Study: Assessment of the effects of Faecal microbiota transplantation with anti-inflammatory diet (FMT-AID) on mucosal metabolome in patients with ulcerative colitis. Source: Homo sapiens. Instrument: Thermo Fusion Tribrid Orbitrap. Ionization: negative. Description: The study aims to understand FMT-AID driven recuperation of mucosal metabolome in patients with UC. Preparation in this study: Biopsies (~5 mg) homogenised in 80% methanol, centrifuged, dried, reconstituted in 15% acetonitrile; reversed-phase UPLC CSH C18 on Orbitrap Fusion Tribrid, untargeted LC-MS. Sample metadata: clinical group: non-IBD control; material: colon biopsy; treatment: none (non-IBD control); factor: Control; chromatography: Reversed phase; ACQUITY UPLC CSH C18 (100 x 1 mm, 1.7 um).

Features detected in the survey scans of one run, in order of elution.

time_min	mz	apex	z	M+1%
4.67	415.195	3.3e4	-	-
4.67	359.157	2.4e4	-	-
4.67	157.872	1.8e4	-	-
4.67	542.331	1.7e4	-	-
4.70	264.091	1.2e5	-	-
4.70	287.088	7.9e4	-	-
4.70	201.124	7.6e4	-	-
4.70	293.114	5.2e4	-	-
4.70	304.079	4.9e4	-	-
4.70	440.288	4.5e4	-	-
4.70	192.033	4.1e4	-	-
4.70	421.173	3.0e4	-	-
4.70	388.173	2.9e4	-	-
4.70	459.221	2.9e4	-	-
4.73	187.109	2.0e5	1	8
4.73	670.317	6.5e4	-	-
4.73	553.226	4.4e4	-	-
4.73	190.018	3.4e4	-	-
4.73	326.125	2.6e4	-	-
4.73	497.102	2.3e4	-	-
4.73	355.199	1.9e4	-	-
4.76	489.232	1.6e5	1	21
4.76	447.192	1.0e5	1	15
4.76	262.039	6.0e4	-	-
4.76	186.903	4.6e4	-	-
4.76	246.098	2.6e4	-	-
4.76	255.096	2.2e4	-	-
4.76	328.045	2.0e4	-	-
4.79	244.028	4.6e4	-	-
4.79	231.135	4.2e4	-	-
4.79	255.822	3.6e4	-	-
4.79	257.819	3.3e4	-	-
4.79	142.914	3.2e4	-	-
4.82	148.061	2.4e5	1	7
4.82	158.082	1.5e5	-	-
4.82	809.381	5.3e4	1	39
4.82	197.808	4.0e4	-	-
4.82	120.066	3.2e4	-	-
4.82	195.811	3.1e4	-	-
4.82	176.875	2.1e4	-	-
4.82	279.135	2.0e4	-	-
4.82	302.172	1.9e4	-	-
4.85	225.088	1.1e5	-	-
4.85	398.205	2.3e4	-	-
4.85	422.168	2.1e4	-	-
4.85	157.872	1.9e4	-	-
4.85	235.109	1.8e4	-	-
4.85	360.124	1.7e4	-	-
4.88	221.093	6.8e4	-	-
4.88	754.303	4.2e4	-	-
4.88	359.194	3.5e4	-	-
4.88	403.184	3.1e4	-	-
4.88	556.310	2.0e4	-	-
4.91	267.074	2.6e5	-	-
4.91	595.143	1.9e5	1	22
4.91	309.109	1.8e5	-	-
4.91	278.107	1.7e5	-	-
4.91	531.315	1.5e5	1	23
4.91	569.252	1.5e5	1	23
4.91	259.130	1.2e5	-	-
4.91	754.339	4.2e4	2	58
4.91	444.247	3.3e4	-	-
4.91	461.183	2.9e4	-	-
4.91	187.061	2.3e4	-	-
4.91	586.285	2.2e4	-	-
4.94	403.145	1.1e5	1	19
4.94	655.746	7.8e4	2	49
4.94	460.205	6.5e4	-	-
4.94	373.173	4.7e4	-	-
4.94	334.141	4.5e4	-	-
4.94	651.300	3.5e4	-	-
4.94	445.104	2.2e4	-	-
4.94	344.071	2.2e4	-	-
4.94	471.133	1.9e4	-	-
4.94	454.304	1.9e4	-	-
4.94	374.139	1.8e4	-	-
4.96	343.162	2.8e5	-	-
4.96	345.178	2.6e5	1	13
4.96	513.341	1.9e5	1	23
4.96	245.114	8.4e4	-	-
4.96	406.158	7.8e4	-	-
4.96	536.212	4.8e4	-	-
4.96	227.104	3.8e4	-	-
4.96	300.182	3.8e4	-	-
4.96	302.136	2.4e4	-	-
4.96	413.166	2.1e4	-	-
4.96	581.329	1.8e4	-	-
4.99	506.201	6.8e4	-	-
4.99	430.195	5.2e4	-	-
4.99	518.211	3.8e4	-	-
4.99	598.358	3.7e4	-	-
4.99	318.110	3.5e4	-	-
4.99	380.147	2.6e4	-	-
4.99	360.178	2.5e4	-	-
4.99	91.005	2.3e4	-	-
4.99	219.077	2.1e4	-	-
4.99	359.158	2.0e4	-	-
4.99	612.141	1.9e4	-	-
5.02	530.274	1.8e5	1	30
5.02	449.179	7.8e4	-	-
5.02	244.130	7.6e4	-	-
5.02	277.119	5.0e4	-	-
5.02	404.016	4.5e4	-	-
5.02	515.248	2.4e4	-	-
5.02	598.262	2.0e4	-	-
5.05	281.099	1.6e5	-	-
5.05	286.091	1.6e5	-	-
5.05	564.207	1.3e5	-	-
5.05	418.129	9.6e4	-	-
5.05	473.237	9.1e4	1	22
5.05	318.029	7.4e4	-	-
5.05	221.103	7.2e4	-	-
5.05	440.263	4.4e4	-	-
5.05	329.183	3.4e4	-	-
5.05	342.167	2.1e4	-	-
5.08	258.916	1.3e5	-	-
5.08	160.842	1.1e5	-	-
5.08	162.839	1.0e5	-	-
5.08	180.899	1.0e5	-	-
5.08	102.949	9.4e4	-	-
5.08	103.920	6.3e4	-	-
5.08	307.856	5.8e4	-	-
5.08	136.910	5.8e4	-	-
5.08	773.381	5.8e4	-	-
5.08	385.173	5.6e4	-	-
5.08	326.904	5.2e4	-	-
5.08	170.871	5.0e4	-	-
5.08	187.861	4.8e4	-	-
5.08	183.848	4.6e4	-	-
5.08	188.933	4.4e4	-	-
5.08	207.087	4.3e4	-	-
5.08	207.919	4.2e4	-	-
5.08	182.897	4.1e4	-	-
5.08	708.322	3.9e4	-	-
5.08	243.062	3.5e4	-	-
5.08	196.885	3.3e4	-	-
5.08	151.026	2.9e4	-	-
5.08	189.858	2.9e4	-	-
5.08	185.845	2.8e4	-	-
5.08	157.872	2.8e4	-	-
5.08	132.030	2.6e4	-	-
5.08	320.887	2.6e4	-	-
5.08	394.891	2.5e4	-	-
5.08	164.836	2.5e4	-	-
5.08	179.936	2.1e4	-	-
5.08	144.943	1.9e4	-	-
5.11	227.140	1.9e5	1	10
5.11	611.137	7.8e4	-	-
5.11	387.225	6.4e4	-	-
5.11	275.880	4.8e4	-	-
5.11	417.124	4.2e4	-	-
5.11	197.902	3.5e4	-	-
5.11	332.147	3.3e4	-	-
5.11	196.895	3.2e4	-	-
5.11	625.369	2.7e4	-	-
5.11	234.063	2.7e4	-	-
5.11	163.941	2.2e4	-	-
5.11	556.384	2.2e4	-	-
5.14	371.194	6.5e4	-	-
5.14	233.931	5.7e4	-	-
5.14	392.147	4.8e4	-	-
5.14	387.189	4.6e4	-	-
5.14	479.190	4.5e4	-	-
5.14	430.231	4.5e4	-	-
5.14	501.232	3.7e4	-	-
5.14	399.225	3.3e4	-	-
5.14	459.210	3.3e4	-	-
5.14	274.141	3.3e4	-	-
5.14	215.868	3.0e4	-	-
5.14	314.172	2.1e4	-	-
5.14	352.104	1.8e4	-	-
5.14	221.842	1.8e4	-	-
5.14	217.865	1.8e4	-	-
5.17	295.076	1.6e5	-	-
5.17	225.897	1.0e5	-	-
5.17	208.044	7.9e4	-	-
5.17	432.210	3.6e4	-	-
5.17	241.892	3.1e4	-	-
5.17	219.845	2.8e4	-	-
5.17	422.169	2.5e4	-	-
5.17	265.851	2.5e4	-	-
5.17	443.215	2.2e4	-	-
5.17	421.173	2.2e4	-	-
5.17	258.146	2.1e4	-	-
5.17	184.061	1.8e4	-	-
5.17	330.167	1.7e4	-	-
5.17	236.926	1.7e4	-	-
5.20	344.040	1.9e5	1	13
5.20	749.383	4.6e4	-	-
5.20	499.253	2.7e4	-	-
5.20	318.167	2.2e4	-	-
5.20	231.871	2.1e4	-	-
5.20	175.061	1.7e4	-	-
5.22	288.157	1.7e5	1	14
5.22	446.226	1.1e5	-	-
5.22	483.219	1.1e5	1	19
5.22	251.104	7.1e4	-	-
5.22	451.208	6.9e4	-	-
5.22	779.360	4.0e4	-	-
5.22	406.163	3.2e4	-	-
